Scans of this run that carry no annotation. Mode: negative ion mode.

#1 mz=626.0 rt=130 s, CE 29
Peak m/z,intensity
208.1,73
372.3,39
414.2,171
415.3,999
416.3,785
417.3,61
445.4,52
606.4,68

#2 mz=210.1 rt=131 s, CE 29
Peak m/z,intensity
119.9,118
120.9,194
121.8,76
146.0,59
146.9,76
163.9,190
164.9,999
166.0,44
190.9,81

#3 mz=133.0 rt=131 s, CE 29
Peak m/z,intensity
114.9,43
132.9,999

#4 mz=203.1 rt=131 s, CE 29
Peak m/z,intensity
115.8,271
142.0,105
159.0,999
172.8,32
186.0,87

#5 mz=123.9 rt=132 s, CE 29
Peak m/z,intensity
61.8,999
79.6,748
104.1,73
105.0,89
123.8,226

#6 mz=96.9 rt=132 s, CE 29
Peak m/z,intensity
52.7,26
96.7,999

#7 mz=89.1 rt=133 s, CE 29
Peak m/z,intensity
88.0,144
88.8,999

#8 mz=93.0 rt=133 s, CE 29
Peak m/z,intensity
74.0,3
92.8,999

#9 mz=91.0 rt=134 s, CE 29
Peak m/z,intensity
75.0,2
90.8,999

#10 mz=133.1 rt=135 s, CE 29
Peak m/z,intensity
114.8,27
133.0,999

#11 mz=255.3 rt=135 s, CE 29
Peak m/z,intensity
167.2,257
193.0,114
194.6,103
211.0,382
211.9,62
222.9,56
224.4,139
228.9,56
232.1,359
232.8,99
236.1,80
237.2,435
238.3,123
240.8,138
241.8,142
242.6,60
247.1,49
255.3,999

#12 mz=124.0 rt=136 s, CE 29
Peak m/z,intensity
61.7,999
79.6,773
91.8,41
103.8,87
104.9,136
105.8,48
123.8,206

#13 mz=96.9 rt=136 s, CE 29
Peak m/z,intensity
52.7,29
96.7,999

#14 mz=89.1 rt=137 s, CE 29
Peak m/z,intensity
60.0,1
75.9,1
88.7,999

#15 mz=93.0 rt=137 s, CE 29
Peak m/z,intensity
91.8,133
92.9,999

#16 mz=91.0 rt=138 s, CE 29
Peak m/z,intensity
70.9,5
75.9,1
90.8,999

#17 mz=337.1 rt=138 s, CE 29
Peak m/z,intensity
162.9,62
172.9,999

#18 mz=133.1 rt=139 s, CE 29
Peak m/z,intensity
88.0,1
113.9,2
114.9,38
132.8,999

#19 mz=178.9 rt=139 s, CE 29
Peak m/z,intensity
86.8,99
88.7,340
100.6,56
106.3,87
113.0,97
117.0,56
118.9,395
130.9,122
132.9,117
134.2,167
134.9,999
142.8,578
148.8,131
150.0,94
158.9,90
160.4,148
161.0,869
179.0,101

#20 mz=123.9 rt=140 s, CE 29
Peak m/z,intensity
61.7,999
79.1,215
79.9,551
103.8,70
104.9,92
123.8,220

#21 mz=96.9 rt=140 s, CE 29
Peak m/z,intensity
52.7,25
96.6,999

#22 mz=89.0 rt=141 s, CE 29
Peak m/z,intensity
58.9,1
88.7,999

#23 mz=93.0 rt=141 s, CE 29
Peak m/z,intensity
62.0,2
72.1,2
92.8,999

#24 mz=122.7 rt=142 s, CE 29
Peak m/z,intensity
58.8,28
59.8,31
77.7,41
94.1,18
101.9,16
103.7,119
104.6,26
122.9,999

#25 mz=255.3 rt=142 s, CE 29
Peak m/z,intensity
148.1,31
165.1,45
171.0,43
191.2,30
193.2,192
194.0,27
210.1,392
211.0,760
212.0,69
212.9,28
215.0,42
225.0,199
227.4,122
228.4,47
229.1,79
237.1,481
240.9,97
255.3,999

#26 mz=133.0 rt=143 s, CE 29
Peak m/z,intensity
114.7,34
132.9,999

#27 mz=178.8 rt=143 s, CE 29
Peak m/z,intensity
86.8,84
88.7,272
106.6,39
112.8,118
119.0,245
124.9,57
130.9,192
133.0,68
134.7,999
142.9,399
148.6,56
159.1,51
160.9,758
179.1,66

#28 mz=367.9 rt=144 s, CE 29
Peak m/z,intensity
176.1,31
179.0,119
191.0,41
207.2,74
323.2,69
341.1,35
349.7,269
350.3,999

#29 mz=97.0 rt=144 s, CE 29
Peak m/z,intensity
52.6,33
96.7,999

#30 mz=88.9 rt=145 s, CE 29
Peak m/z,intensity
88.0,175
88.8,999

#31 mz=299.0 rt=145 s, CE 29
Peak m/z,intensity
86.9,32
88.9,259
100.8,164
112.9,421
118.8,669
124.9,61
130.7,203
142.9,589
149.0,143
160.8,448
178.9,999
254.8,31
281.0,81
281.8,43
283.1,36

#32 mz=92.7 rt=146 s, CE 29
Peak m/z,intensity
60.9,2
73.9,2
92.8,999

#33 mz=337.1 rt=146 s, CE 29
Peak m/z,intensity
163.0,83
172.9,219
191.0,999

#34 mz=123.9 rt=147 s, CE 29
Peak m/z,intensity
61.6,999
79.6,736
91.8,59
103.9,38
104.9,106
123.9,290

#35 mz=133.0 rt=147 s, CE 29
Peak m/z,intensity
114.9,28
132.9,999

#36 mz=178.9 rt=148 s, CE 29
Peak m/z,intensity
86.8,103
88.7,560
106.8,94
113.0,172
117.0,96
119.0,458
124.9,105
130.8,204
133.0,144
134.0,184
134.8,948
136.0,97
142.8,784
148.7,236
150.1,107
160.3,193
161.0,999
179.0,117

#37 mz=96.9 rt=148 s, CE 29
Peak m/z,intensity
52.8,31
96.7,999

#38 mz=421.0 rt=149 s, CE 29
Peak m/z,intensity
277.1,999

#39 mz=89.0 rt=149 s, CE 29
Peak m/z,intensity
74.9,4
88.8,999

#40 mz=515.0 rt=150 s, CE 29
Peak m/z,intensity
309.2,35
340.2,56
471.1,999

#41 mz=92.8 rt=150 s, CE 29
Peak m/z,intensity
58.9,2
74.0,10
92.8,999

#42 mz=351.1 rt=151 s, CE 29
Peak m/z,intensity
112.8,106
174.9,46
230.9,83
249.0,999
250.0,94
267.2,31
333.1,240

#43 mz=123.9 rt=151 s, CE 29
Peak m/z,intensity
61.7,999
79.5,851
91.7,39
104.1,38
104.9,108
124.0,284

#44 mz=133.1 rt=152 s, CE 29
Peak m/z,intensity
114.9,51
133.0,999

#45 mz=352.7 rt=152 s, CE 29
Peak m/z,intensity
191.0,999
249.0,47

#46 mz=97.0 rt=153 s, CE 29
Peak m/z,intensity
52.7,25
96.7,999

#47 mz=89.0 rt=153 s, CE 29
Peak m/z,intensity
88.0,181
88.8,999

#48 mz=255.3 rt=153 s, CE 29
Peak m/z,intensity
92.8,211
96.9,36
160.9,999
193.2,56
210.6,51
211.2,144
225.0,81
226.0,36
228.9,71
232.4,89
233.1,83
235.8,69
237.2,324
238.5,38
240.8,108
255.2,517

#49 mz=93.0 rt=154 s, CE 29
Peak m/z,intensity
72.0,2
92.8,999

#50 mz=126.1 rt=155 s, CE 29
Peak m/z,intensity
125.1,141
126.0,999

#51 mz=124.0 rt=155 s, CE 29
Peak m/z,intensity
61.7,999
79.5,724
91.9,31
103.9,58
104.9,83
123.9,823

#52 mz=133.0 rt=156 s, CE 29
Peak m/z,intensity
88.9,7
114.0,6
114.8,51
132.9,999

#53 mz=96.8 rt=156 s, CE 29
Peak m/z,intensity
52.8,30
96.8,999

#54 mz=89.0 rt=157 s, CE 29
Peak m/z,intensity
88.7,999

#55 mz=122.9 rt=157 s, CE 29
Peak m/z,intensity
58.7,37
59.8,31
73.0,16
77.6,89
90.8,31
93.8,23
94.7,42
103.9,76
105.0,94
108.9,14
122.9,999

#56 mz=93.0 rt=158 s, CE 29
Peak m/z,intensity
92.0,129
92.7,999

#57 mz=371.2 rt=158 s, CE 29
Peak m/z,intensity
231.1,37
249.0,999
250.2,82
353.2,38

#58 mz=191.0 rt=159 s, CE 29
Peak m/z,intensity
146.9,43
175.9,999
176.9,106
190.9,58

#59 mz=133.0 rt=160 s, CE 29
Peak m/z,intensity
88.5,11
114.9,52
132.9,999

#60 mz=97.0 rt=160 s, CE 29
Peak m/z,intensity
52.7,27
96.7,999

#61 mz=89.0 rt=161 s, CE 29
Peak m/z,intensity
70.9,1
88.8,999

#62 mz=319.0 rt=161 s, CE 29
Peak m/z,intensity
137.9,999
182.0,354
183.1,102
184.0,690
257.2,63
275.0,77
301.1,76

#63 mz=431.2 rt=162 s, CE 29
Peak m/z,intensity
158.8,34
161.0,302
178.9,40
221.0,48
269.1,999
270.2,56
323.1,80
344.2,40

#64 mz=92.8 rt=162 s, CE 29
Peak m/z,intensity
61.9,1
72.9,11
92.8,999

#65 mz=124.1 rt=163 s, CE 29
Peak m/z,intensity
59.8,34
61.7,999
79.7,692
103.9,32
105.0,122
124.0,290

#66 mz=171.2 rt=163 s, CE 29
Peak m/z,intensity
124.9,37
125.8,19
127.0,120
127.9,18
140.9,10
142.9,11
152.0,38
153.0,267
153.9,229
156.1,9
171.0,999

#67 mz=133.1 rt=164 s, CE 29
Peak m/z,intensity
100.9,8
114.8,50
132.9,999

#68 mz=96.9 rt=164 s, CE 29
Peak m/z,intensity
52.7,27
96.7,999

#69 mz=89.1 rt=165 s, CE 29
Peak m/z,intensity
88.0,125
88.9,999

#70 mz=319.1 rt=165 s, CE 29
Peak m/z,intensity
137.9,999
181.9,353
182.9,82
183.9,768
257.1,67
275.0,83
301.2,75

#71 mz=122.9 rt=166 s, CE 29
Peak m/z,intensity
58.8,28
77.7,47
78.9,2
90.1,3
91.0,7
93.8,18
95.0,3
103.8,41
104.9,22
107.8,30
122.8,999

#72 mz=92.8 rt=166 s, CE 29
Peak m/z,intensity
91.8,117
92.9,999

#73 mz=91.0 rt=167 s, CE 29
Peak m/z,intensity
70.9,2
76.9,1
90.8,999

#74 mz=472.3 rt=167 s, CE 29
Peak m/z,intensity
228.2,31
326.1,105
454.3,999
455.5,53

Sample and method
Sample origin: Nicotiana tabacum
Material: leaf
Method: LC-MS negative ion mode, Thermo LTQ
Strain: White Burley
Dataset: M-CMV infected Nicotiana tabacum
